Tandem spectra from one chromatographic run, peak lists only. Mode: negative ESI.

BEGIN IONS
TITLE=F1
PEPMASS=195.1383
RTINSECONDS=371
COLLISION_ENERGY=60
61.987 23
103.919 100
160.841 81
END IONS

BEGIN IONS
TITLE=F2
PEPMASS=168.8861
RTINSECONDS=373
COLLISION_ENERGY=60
61.987 100
76.701 2
80.229 2
92.345 4
102.227 2
122.893 81
159.159 2
END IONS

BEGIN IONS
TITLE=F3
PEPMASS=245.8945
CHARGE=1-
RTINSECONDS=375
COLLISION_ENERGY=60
61.987 100
92.341 6
END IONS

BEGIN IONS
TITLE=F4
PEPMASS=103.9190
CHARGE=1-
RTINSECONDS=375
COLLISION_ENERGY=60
73.697 12
87.924 54
103.919 100
END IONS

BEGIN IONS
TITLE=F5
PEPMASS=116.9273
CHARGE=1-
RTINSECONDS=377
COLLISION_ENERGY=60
99.924 100
100.925 10
116.927 12
END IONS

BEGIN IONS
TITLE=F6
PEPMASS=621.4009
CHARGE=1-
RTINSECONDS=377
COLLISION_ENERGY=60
61.987 82
88.894 97
281.166 94
289.059 97
302.359 100
373.770 85
END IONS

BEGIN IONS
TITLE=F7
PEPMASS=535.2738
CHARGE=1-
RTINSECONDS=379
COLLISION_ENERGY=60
79.956 100
83.049 19
95.951 34
96.959 27
97.001 4
126.882 5
163.006 7
368.657 6
END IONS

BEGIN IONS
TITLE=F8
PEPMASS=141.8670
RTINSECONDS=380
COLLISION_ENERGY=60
51.156 58
60.778 70
64.596 79
73.456 73
80.383 69
92.342 89
103.736 100
120.267 81
123.034 87
131.791 93
END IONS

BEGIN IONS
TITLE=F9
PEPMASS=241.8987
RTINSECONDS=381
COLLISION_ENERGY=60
61.987 21
103.919 100
END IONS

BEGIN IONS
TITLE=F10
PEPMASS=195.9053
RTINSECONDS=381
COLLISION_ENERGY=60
61.987 18
103.919 100
160.841 24
END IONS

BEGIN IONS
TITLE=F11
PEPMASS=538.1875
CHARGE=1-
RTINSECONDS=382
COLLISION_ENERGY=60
62.963 5
78.958 100
79.956 28
81.952 9
96.959 26
101.033 5
352.255 5
438.346 5
END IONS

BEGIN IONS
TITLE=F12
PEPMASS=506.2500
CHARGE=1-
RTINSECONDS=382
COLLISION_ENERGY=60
54.062 7
78.957 100
228.880 8
371.702 10
374.910 8
447.444 9
END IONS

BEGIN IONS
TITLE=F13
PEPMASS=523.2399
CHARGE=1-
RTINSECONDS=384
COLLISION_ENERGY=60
61.987 100
78.957 70
79.956 13
155.197 12
183.899 10
387.026 12
END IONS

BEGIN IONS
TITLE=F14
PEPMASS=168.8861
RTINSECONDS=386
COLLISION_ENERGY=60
61.987 100
122.893 93
END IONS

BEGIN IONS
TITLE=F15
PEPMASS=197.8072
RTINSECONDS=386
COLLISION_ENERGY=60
61.987 24
96.126 2
103.919 3
104.919 3
160.841 33
162.838 100
167.812 2
END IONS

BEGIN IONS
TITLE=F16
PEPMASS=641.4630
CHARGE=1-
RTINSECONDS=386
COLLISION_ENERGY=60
57.964 84
138.995 82
214.761 94
268.850 95
320.877 98
543.162 100
END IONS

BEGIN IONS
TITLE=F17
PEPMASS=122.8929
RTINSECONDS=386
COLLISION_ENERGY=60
50.280 65
55.083 62
92.344 87
95.756 84
97.628 72
103.182 100
END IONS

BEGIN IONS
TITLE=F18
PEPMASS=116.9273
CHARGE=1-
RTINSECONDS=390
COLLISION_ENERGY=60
99.924 100
100.924 10
116.927 15
END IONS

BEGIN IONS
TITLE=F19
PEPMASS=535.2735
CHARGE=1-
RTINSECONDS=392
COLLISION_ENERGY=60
78.958 25
79.956 100
96.959 80
97.982 15
99.984 16
170.805 15
315.016 18
326.699 17
527.766 17
END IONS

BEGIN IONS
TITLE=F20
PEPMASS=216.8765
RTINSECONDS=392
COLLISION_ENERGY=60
61.987 61
124.890 100
END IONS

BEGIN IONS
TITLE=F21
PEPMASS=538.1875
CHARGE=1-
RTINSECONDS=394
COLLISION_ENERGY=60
62.963 7
78.958 100
96.959 12
99.924 3
136.909 3
197.808 3
248.314 3
261.814 3
285.725 3
295.343 3
END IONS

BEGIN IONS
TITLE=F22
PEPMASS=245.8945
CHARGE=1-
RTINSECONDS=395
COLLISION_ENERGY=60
61.987 100
END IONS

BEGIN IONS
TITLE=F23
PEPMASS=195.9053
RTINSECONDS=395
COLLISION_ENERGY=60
61.987 17
103.919 76
160.841 100
END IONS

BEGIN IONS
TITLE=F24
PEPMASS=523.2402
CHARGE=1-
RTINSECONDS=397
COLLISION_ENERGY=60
61.987 100
78.958 91
96.959 58
151.081 13
207.833 13
253.321 16
378.302 14
END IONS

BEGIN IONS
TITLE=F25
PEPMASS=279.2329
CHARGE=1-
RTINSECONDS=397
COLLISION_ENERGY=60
56.342 52
57.033 100
57.446 41
62.399 42
66.775 45
81.680 47
105.247 50
126.904 90
173.684 50
189.259 57
237.220 71
END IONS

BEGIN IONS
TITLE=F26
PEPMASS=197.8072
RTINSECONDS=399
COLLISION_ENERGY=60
61.987 24
103.919 4
104.919 3
160.841 32
162.838 100
END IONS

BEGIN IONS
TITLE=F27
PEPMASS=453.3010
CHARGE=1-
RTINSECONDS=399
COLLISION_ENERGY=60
54.006 68
61.987 100
89.925 66
93.060 68
160.889 83
205.078 77
END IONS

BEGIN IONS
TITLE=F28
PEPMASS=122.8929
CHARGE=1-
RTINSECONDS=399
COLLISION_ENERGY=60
59.420 80
83.201 100
85.620 93
END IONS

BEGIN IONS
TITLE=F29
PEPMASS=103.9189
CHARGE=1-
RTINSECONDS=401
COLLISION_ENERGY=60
54.946 10
77.915 10
87.924 44
103.919 100
END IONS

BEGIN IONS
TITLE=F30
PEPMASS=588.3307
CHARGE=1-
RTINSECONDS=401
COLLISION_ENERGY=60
55.029 18
57.904 17
68.935 18
78.958 100
186.890 19
190.947 19
344.008 18
END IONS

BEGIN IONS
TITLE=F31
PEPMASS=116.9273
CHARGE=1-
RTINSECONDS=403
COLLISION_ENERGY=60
99.924 100
100.925 10
116.927 15
END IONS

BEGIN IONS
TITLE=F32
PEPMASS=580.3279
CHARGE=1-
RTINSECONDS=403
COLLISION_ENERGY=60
61.987 12
78.958 5
93.001 5
116.049 100
127.992 6
131.036 8
144.044 58
146.060 11
368.293 6
END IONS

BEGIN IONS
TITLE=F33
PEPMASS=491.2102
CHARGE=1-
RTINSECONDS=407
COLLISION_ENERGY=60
61.923 8
61.987 20
74.952 16
87.924 31
99.924 76
103.919 58
106.943 11
115.920 12
116.927 100
172.905 9
309.195 11
384.361 11
445.204 10
END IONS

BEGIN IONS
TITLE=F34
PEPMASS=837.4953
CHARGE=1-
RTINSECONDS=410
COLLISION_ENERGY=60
62.976 80
68.937 93
103.999 95
121.089 96
187.903 96
351.023 85
717.424 100
769.298 92
END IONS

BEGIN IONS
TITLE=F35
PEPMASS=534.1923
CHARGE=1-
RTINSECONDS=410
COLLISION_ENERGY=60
61.987 100
75.043 17
91.096 18
138.185 18
149.181 18
173.006 21
226.222 20
END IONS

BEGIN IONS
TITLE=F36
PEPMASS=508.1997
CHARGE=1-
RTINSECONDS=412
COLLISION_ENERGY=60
66.009 23
78.957 100
96.959 30
249.793 26
263.845 34
278.734 24
504.900 27
END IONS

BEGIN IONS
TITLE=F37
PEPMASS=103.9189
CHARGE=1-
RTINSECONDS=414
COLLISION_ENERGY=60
81.094 17
87.924 21
103.919 100
END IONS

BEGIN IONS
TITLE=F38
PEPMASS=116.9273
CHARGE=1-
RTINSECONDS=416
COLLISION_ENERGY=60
99.924 100
100.925 10
116.927 15
END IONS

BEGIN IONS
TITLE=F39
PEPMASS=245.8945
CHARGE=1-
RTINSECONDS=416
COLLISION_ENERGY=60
61.987 100
END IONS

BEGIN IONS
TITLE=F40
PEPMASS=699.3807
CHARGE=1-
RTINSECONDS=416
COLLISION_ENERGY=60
59.012 100
67.047 55
71.012 73
106.007 51
127.877 64
156.801 67
263.854 60
401.996 71
END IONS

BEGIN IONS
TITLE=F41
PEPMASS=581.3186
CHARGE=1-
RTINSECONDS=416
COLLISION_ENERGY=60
61.987 100
116.050 5
143.114 3
144.044 5
237.218 3
340.412 3
411.944 3
502.945 3
END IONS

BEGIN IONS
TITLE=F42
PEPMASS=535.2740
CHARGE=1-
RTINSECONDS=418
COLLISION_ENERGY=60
61.987 19
78.957 13
79.956 36
96.959 100
97.962 8
END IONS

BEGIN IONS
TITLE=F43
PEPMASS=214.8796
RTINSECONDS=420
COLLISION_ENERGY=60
61.987 51
122.893 100
144.008 14
END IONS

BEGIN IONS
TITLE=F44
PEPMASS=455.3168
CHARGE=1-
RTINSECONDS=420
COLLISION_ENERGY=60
62.000 77
72.001 89
412.105 100
455.312 92
END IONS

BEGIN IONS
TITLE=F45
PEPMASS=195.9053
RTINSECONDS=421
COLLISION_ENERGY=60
61.987 10
103.919 39
160.841 100
161.841 5
END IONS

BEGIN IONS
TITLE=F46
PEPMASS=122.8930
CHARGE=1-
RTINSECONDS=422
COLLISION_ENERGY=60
55.614 16
58.044 20
60.360 17
61.987 18
62.199 17
65.373 17
72.479 17
88.420 18
90.775 20
92.343 100
END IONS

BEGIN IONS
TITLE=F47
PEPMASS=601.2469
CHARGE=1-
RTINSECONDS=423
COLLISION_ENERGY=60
57.968 85
125.946 94
149.861 88
163.196 94
192.817 84
253.867 90
437.209 95
455.319 100
END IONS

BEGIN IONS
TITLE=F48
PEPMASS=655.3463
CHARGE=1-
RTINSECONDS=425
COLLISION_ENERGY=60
78.958 100
96.968 5
101.038 3
259.952 4
469.246 4
END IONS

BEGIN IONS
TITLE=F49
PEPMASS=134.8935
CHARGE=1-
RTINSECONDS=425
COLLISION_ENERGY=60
79.665 4
92.340 13
92.346 8
99.924 100
100.924 4
134.893 32
END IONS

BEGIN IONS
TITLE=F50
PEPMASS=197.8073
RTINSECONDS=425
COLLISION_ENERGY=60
61.987 11
160.841 42
162.838 100
END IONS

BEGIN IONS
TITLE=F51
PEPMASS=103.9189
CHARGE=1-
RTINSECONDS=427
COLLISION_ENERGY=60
81.080 22
87.924 74
91.887 16
103.919 100
END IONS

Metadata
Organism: Rattus norvegicus
Instrument: Thermo Q Exactive Orbitrap
Treatment: normal saline (control)
Health: healthy control
Material: feces
Sample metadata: chromatography: Reversed phase; ACQUITY UPLC HSS T3 (100 x 2.1mm, 1.8um); sample source: normal saline; duration: 2 weeks
Dataset: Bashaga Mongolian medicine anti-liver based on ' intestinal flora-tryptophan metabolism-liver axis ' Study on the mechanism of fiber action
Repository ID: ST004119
